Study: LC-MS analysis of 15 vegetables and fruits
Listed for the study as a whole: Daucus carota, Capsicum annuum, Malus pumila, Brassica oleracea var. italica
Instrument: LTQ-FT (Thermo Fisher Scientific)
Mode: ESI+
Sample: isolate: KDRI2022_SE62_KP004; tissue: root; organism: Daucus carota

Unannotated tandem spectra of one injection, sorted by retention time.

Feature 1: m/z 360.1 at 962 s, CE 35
# m/z  Intensity
127.8  8
145.9  5
163.0  5
164.0  10
186.4  6
198.9  5
241.1  7
244.7  7
248.3  7
259.6  4
262.7  6
269.3  5
270.9  24
284.7  9
289.0  4
290.0  16
293.9  7
298.8  4
300.9  4
306.4  12
307.8  14
314.9  21
325.2  32
325.9  100
328.7  5
343.0  83
343.9  72
352.1  8

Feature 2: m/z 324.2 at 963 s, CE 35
# m/z  Intensity
212.0  3
268.1  100

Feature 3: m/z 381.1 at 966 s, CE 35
# m/z  Intensity
179.0  2
200.9  48
218.9  32
233.0  4
239.9  3
248.9  4
251.1  30
252.0  3
274.9  10
290.9  4
308.3  4
318.9  13
326.8  2
335.0  7
337.0  45
345.0  14
363.0  100

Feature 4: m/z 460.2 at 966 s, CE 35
# m/z  Intensity
162.9  11
209.4  2
210.8  3
258.9  9
271.1  6
280.0  100
288.9  12
297.8  72
305.5  3
306.8  3
310.2  13
325.0  31
337.3  10
356.9  2
362.0  4
396.0  2
399.8  7
415.3  8
416.4  2
424.9  8
442.3  9

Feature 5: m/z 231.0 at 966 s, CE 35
# m/z  Intensity
98.0  6
101.3  5
113.9  9
114.9  9
127.0  15
140.3  7
141.4  5
142.0  12
142.9  16
156.1  5
158.7  24
161.1  11
167.1  6
168.7  40
182.6  6
184.4  32
185.0  61
186.9  14
188.0  5
189.4  6
190.1  6
194.1  7
195.1  11
201.2  8
202.9  29
212.0  42
213.1  100
214.0  18

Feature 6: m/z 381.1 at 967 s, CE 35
# m/z  Intensity
118.2  5
186.0  4
200.1  9
200.9  9
202.0  18
204.4  6
216.0  22
217.9  5
219.1  14
220.0  7
228.1  8
230.0  10
235.0  25
248.1  8
253.1  16
253.9  8
274.9  7
275.8  5
277.9  5
292.1  10
292.9  6
308.4  8
311.6  4
317.9  6
335.9  16
337.9  93
345.9  9
363.9  100

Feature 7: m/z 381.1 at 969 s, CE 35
# m/z  Intensity
179.1  4
201.0  49
212.9  2
217.9  3
219.0  64
233.3  5
243.3  3
246.9  5
251.0  21
252.1  3
264.9  9
275.1  14
277.0  3
289.2  3
291.2  3
308.0  3
319.0  15
321.1  2
324.4  2
335.0  5
336.9  55
345.0  20
351.2  3
353.2  3
356.5  5
363.0  100

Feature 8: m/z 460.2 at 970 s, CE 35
# m/z  Intensity
144.8  15
162.6  8
180.1  4
211.0  3
258.6  18
279.3  8
280.0  32
289.0  4
295.5  3
297.8  100
305.8  7
310.2  4
314.9  2
324.8  61
342.7  5
362.0  15
414.2  6
415.2  7
416.3  14
441.5  2
442.2  5
443.4  9
451.8  6

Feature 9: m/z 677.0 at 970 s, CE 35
# m/z  Intensity
363.1  42
423.1  24
425.2  22
515.1  10
558.6  28
575.0  17
579.1  100

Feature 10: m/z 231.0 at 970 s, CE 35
# m/z  Intensity
114.2  15
114.9  7
126.9  8
141.0  6
142.0  12
143.0  16
157.6  8
158.8  34
167.9  6
168.9  35
169.9  8
182.0  6
183.4  10
184.3  30
185.0  100
187.0  18
188.0  11
189.2  11
190.0  6
194.0  16
195.1  17
200.9  6
202.1  8
203.0  18
212.1  46
213.0  60
214.0  8
216.2  5

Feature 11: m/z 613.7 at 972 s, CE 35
# m/z  Intensity
269.1  6
271.0  32
337.1  13
355.1  23
400.3  17
409.0  6
431.7  6
450.7  4
480.0  25
484.2  100
485.2  15
494.1  5
514.8  4
551.6  8

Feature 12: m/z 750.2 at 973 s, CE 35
# m/z  Intensity
396.2  100

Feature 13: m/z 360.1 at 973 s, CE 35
# m/z  Intensity
162.8  4
168.9  5
180.2  4
181.1  15
198.3  10
199.0  9
214.0  5
232.2  5
233.9  4
270.7  22
274.3  6
278.0  4
287.0  6
289.8  27
293.8  11
299.0  12
300.9  17
307.2  11
314.9  17
316.6  12
319.0  5
320.0  4
325.2  60
326.0  80
334.5  5
336.4  6
343.1  100
344.0  60

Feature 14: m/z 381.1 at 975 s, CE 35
# m/z  Intensity
186.0  7
200.1  7
201.0  33
201.9  30
204.0  12
215.9  15
220.1  16
229.8  7
233.1  7
234.4  13
235.1  37
247.7  19
254.0  18
257.8  10
265.1  9
274.7  7
285.6  9
291.9  14
310.1  21
319.0  8
319.9  38
323.0  7
336.0  16
338.1  71
347.0  9
348.8  14
363.8  100
364.6  8

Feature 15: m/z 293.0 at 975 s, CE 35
# m/z  Intensity
176.9  16
202.9  48
231.0  2
246.3  13
246.9  100
275.0  28

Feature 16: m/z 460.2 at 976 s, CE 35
# m/z  Intensity
144.8  7
148.9  10
164.1  28
192.7  50
207.0  30
208.9  34
211.0  19
225.1  11
234.8  14
245.3  24
268.8  15
279.8  19
280.7  45
281.4  55
298.0  10
298.9  100
310.5  16
311.3  34
326.0  9
327.2  18
354.3  20
362.8  38
370.6  24
415.9  20
442.9  27
443.6  16

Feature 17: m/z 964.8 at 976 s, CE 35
# m/z  Intensity
837.7  100
946.7  44

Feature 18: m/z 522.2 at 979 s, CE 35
# m/z  Intensity
162.7  5
204.5  14
239.9  4
246.4  9
278.1  4
280.0  8
282.3  8
288.3  14
289.2  5
315.2  7
318.1  3
319.3  5
324.9  100
325.5  5
327.3  5
342.4  3
343.3  19
349.0  4
358.3  13
368.3  23
371.9  4
459.0  4
486.5  17
504.6  24
505.3  18

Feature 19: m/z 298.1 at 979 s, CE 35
# m/z  Intensity
118.0  100
135.9  13
181.8  3
183.9  2
197.0  2
207.7  6
209.7  5
217.0  3
226.8  3
238.5  8
239.2  4
240.1  3
241.1  3
253.2  9
256.1  4
257.2  2
262.0  7
279.6  7
280.2  32
281.1  15
282.1  76
289.0  42

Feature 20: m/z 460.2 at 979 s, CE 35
# m/z  Intensity
146.3  9
164.0  23
179.1  7
192.9  100
195.1  16
207.0  29
224.0  25
224.8  25
259.4  9
269.1  75
280.2  20
281.2  28
289.1  13
298.9  56
308.0  24
324.5  26
325.3  22
325.9  10
327.0  15
344.0  29
363.2  13
402.8  15
415.3  37
416.4  15
420.3  19
425.5  23
427.1  10
442.8  56

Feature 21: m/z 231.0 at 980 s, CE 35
# m/z  Intensity
85.9  5
101.9  4
113.9  5
114.9  5
115.9  6
127.1  6
138.1  4
142.1  6
143.0  16
145.0  6
147.0  4
158.8  22
168.1  7
168.9  34
170.1  6
171.1  4
183.9  16
184.8  100
186.9  8
188.2  5
189.1  4
189.8  10
194.3  7
194.9  7
203.1  12
212.0  28
213.0  72
214.1  18

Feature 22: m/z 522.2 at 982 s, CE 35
# m/z  Intensity
177.0  5
252.6  8
255.4  23
270.8  9
283.0  18
319.1  20
324.8  100
341.7  5
343.2  7
382.1  7
404.8  17
423.9  13
429.3  15
431.4  12
449.8  8
451.2  17
452.1  16
476.1  8
486.6  11
504.2  54
505.1  11

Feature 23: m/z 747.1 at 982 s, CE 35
# m/z  Intensity
404.9  70
613.0  85
624.1  100
656.9  33

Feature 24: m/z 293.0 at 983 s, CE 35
# m/z  Intensity
177.0  14
203.0  38
246.9  100
274.9  23

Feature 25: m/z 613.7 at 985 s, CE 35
# m/z  Intensity
210.9  26
268.6  40
270.9  100
330.1  7
355.1  27
356.1  10
396.1  8
452.2  13
466.3  16
478.9  17
479.6  14
484.2  51
509.2  24
516.0  11
521.1  16
522.2  7
595.3  50

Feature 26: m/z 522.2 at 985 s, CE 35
# m/z  Intensity
163.1  17
180.1  9
324.8  68
329.0  7
342.8  100
346.1  22
360.0  21
372.0  11
403.1  9
404.4  17
405.3  39
424.3  12
433.0  11
477.4  64
502.9  56
503.8  50
504.7  30
505.4  16

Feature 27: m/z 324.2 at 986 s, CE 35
# m/z  Intensity
212.1  3
268.1  100

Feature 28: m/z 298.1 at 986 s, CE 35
# m/z  Intensity
117.9  84
135.8  5
145.0  3
163.0  2
176.9  3
185.2  3
207.9  9
209.9  6
225.1  2
239.1  4
252.0  5
253.0  3
269.5  4
270.1  3
280.0  39
281.3  20
282.1  100
288.9  11

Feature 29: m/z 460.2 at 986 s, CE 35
# m/z  Intensity
164.0  10
181.0  18
191.1  10
193.0  97
207.0  20
221.3  13
224.9  17
260.3  16
269.0  100
270.0  10
279.8  39
281.1  49
298.0  47
298.9  38
324.8  24
326.9  31
329.1  17
331.9  24
343.8  22
349.2  37
357.1  34
359.4  10
363.2  14
370.1  100
380.6  32
405.0  20
414.9  19
443.4  59

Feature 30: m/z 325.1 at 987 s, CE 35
# m/z  Intensity
162.8  2
212.0  3
263.0  3
268.1  100
269.1  22
289.0  5
307.0  3

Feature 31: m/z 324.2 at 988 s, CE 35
# m/z  Intensity
212.1  3
268.1  100

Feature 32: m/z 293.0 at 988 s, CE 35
# m/z  Intensity
176.0  2
177.0  16
202.9  45
247.0  100
274.9  28

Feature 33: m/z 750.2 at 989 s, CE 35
# m/z  Intensity
528.3  32
545.1  66
579.2  100
660.4  21

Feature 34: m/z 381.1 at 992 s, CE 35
# m/z  Intensity
185.2  2
201.0  37
219.0  32
233.6  4
243.0  5
245.9  2
246.9  3
251.0  15
252.1  4
263.9  2
265.1  3
275.1  6
277.0  3
290.8  8
308.6  2
312.9  4
319.1  10
335.1  4
336.0  4
336.9  27
345.0  20
363.0  100

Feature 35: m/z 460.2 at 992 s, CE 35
# m/z  Intensity
144.9  10
152.0  10
162.6  4
203.2  6
258.9  5
270.6  2
276.9  5
279.8  87
288.8  45
297.9  100
299.4  7
305.5  2
309.3  3
310.2  5
311.8  2
324.9  33
325.9  3
343.1  10
353.9  5
399.5  2
415.1  19
416.3  6

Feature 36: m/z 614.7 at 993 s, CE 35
# m/z  Intensity
269.3  20
357.2  19
381.3  35
404.1  12
420.4  12
423.1  13
435.2  14
436.1  27
444.0  100
452.8  35
479.2  54
480.9  29
484.7  12
494.8  74
517.3  26
525.2  29
568.9  27
596.9  19

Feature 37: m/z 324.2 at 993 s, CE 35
# m/z  Intensity
207.0  2
212.0  4
268.1  100

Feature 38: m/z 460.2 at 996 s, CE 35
# m/z  Intensity
145.1  7
162.8  17
170.7  3
181.1  5
211.2  5
229.2  4
247.1  4
262.1  6
270.9  5
280.0  72
283.4  5
289.0  16
297.8  100
298.4  6
309.4  11
310.4  6
324.8  68
340.1  10
343.1  6
345.2  4
353.2  6
361.9  6
399.7  2
414.5  3
415.4  3
424.1  4
442.4  14
460.2  7

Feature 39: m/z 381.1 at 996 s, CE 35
# m/z  Intensity
200.9  47
219.0  52
233.0  2
243.1  4
246.1  4
247.0  5
248.5  3
249.2  6
251.1  17
262.9  3
264.1  4
265.1  7
275.0  12
276.9  2
290.8  9
305.3  4
317.1  3
319.0  23
335.4  5
336.9  46
344.9  11
353.1  2
363.0  100
369.2  4

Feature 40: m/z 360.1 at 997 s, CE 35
# m/z  Intensity
132.9  5
140.9  4
147.0  4
163.8  8
199.0  14
214.3  7
227.0  4
244.2  8
259.4  8
260.2  5
270.9  36
278.0  8
283.1  10
287.3  5
288.9  11
289.9  24
299.2  3
302.0  4
304.2  4
307.6  12
315.0  20
316.4  5
317.1  4
325.0  33
325.9  67
341.1  5
342.9  74
343.9  100

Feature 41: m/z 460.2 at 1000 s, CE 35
# m/z  Intensity
144.8  14
163.0  7
168.1  2
258.7  12
259.3  2
276.8  4
279.9  100
280.6  2
288.9  30
297.9  87
306.9  6
309.2  4
310.4  9
324.9  31
327.2  2
342.8  5
362.7  9
388.0  3
413.6  7
415.1  10
419.0  7
442.2  8
443.5  5

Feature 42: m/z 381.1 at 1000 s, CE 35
# m/z  Intensity
200.9  35
219.0  43
233.1  3
242.9  3
248.9  5
251.1  8
263.7  3
275.0  6
290.9  14
301.0  2
318.9  16
334.5  3
335.6  8
336.8  28
345.1  12
362.9  100
372.0  2

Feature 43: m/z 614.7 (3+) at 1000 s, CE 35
# m/z  Intensity
404.3  62
406.5  37
411.2  60
415.4  100
435.0  49
443.1  46
452.0  39
457.1  43
465.2  42
479.7  71
482.9  22
516.3  56
569.0  29

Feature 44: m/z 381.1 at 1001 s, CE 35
# m/z  Intensity
129.7  6
186.2  17
201.1  33
202.0  28
204.3  9
216.2  9
218.6  31
219.9  15
233.0  9
235.1  45
237.1  7
241.0  10
247.2  6
252.6  7
253.4  18
254.1  8
262.1  11
264.4  28
292.0  13
308.4  15
314.3  12
319.3  13
323.2  8
327.4  15
334.2  7
336.1  19
338.0  52
363.9  100

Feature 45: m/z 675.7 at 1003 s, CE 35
# m/z  Intensity
338.5  23
351.4  68
393.1  56
431.6  47
462.4  57
482.0  39
483.0  39
541.0  100
542.0  80
576.7  34

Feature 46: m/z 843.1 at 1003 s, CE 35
# m/z  Intensity
500.7  100

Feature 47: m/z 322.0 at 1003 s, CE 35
# m/z  Intensity
117.9  12
175.9  9
193.0  18
277.9  100
304.0  2

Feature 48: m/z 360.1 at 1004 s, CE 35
# m/z  Intensity
125.1  6
128.0  11
132.9  4
136.0  4
145.0  4
145.8  7
180.2  8
181.0  6
198.2  16
199.0  6
212.0  12
227.0  4
246.3  6
262.1  4
269.0  8
270.9  7
277.5  4
289.3  8
290.1  15
294.1  6
303.8  5
307.8  13
314.9  15
325.0  16
325.8  100
341.0  8
343.0  67
343.8  66

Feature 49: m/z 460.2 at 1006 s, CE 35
# m/z  Intensity
190.9  23
193.0  73
207.1  75
226.6  24
260.0  25
265.4  36
268.9  38
272.1  18
280.6  100
288.8  79
289.7  14
291.3  12
297.3  16
298.3  59
299.1  61
306.8  25
310.5  13
325.6  61
326.9  34
327.9  17
331.0  35
343.0  20
345.9  17
362.9  28
415.2  27
416.2  17
417.1  15
443.0  70

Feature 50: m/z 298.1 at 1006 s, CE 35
# m/z  Intensity
105.8  3
117.9  89
136.0  6
207.7  6
209.7  7
218.2  2
223.9  3
238.2  3
238.9  5
242.7  2
252.1  5
253.2  6
275.1  2
280.1  30
281.2  9
282.1  100
289.0  19

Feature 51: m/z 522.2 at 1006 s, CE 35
# m/z  Intensity
230.9  5
289.1  20
324.9  52
331.9  7
342.5  100
343.2  5
388.2  17
402.2  6
404.7  8
424.3  17
478.0  10
486.1  7
504.8  25
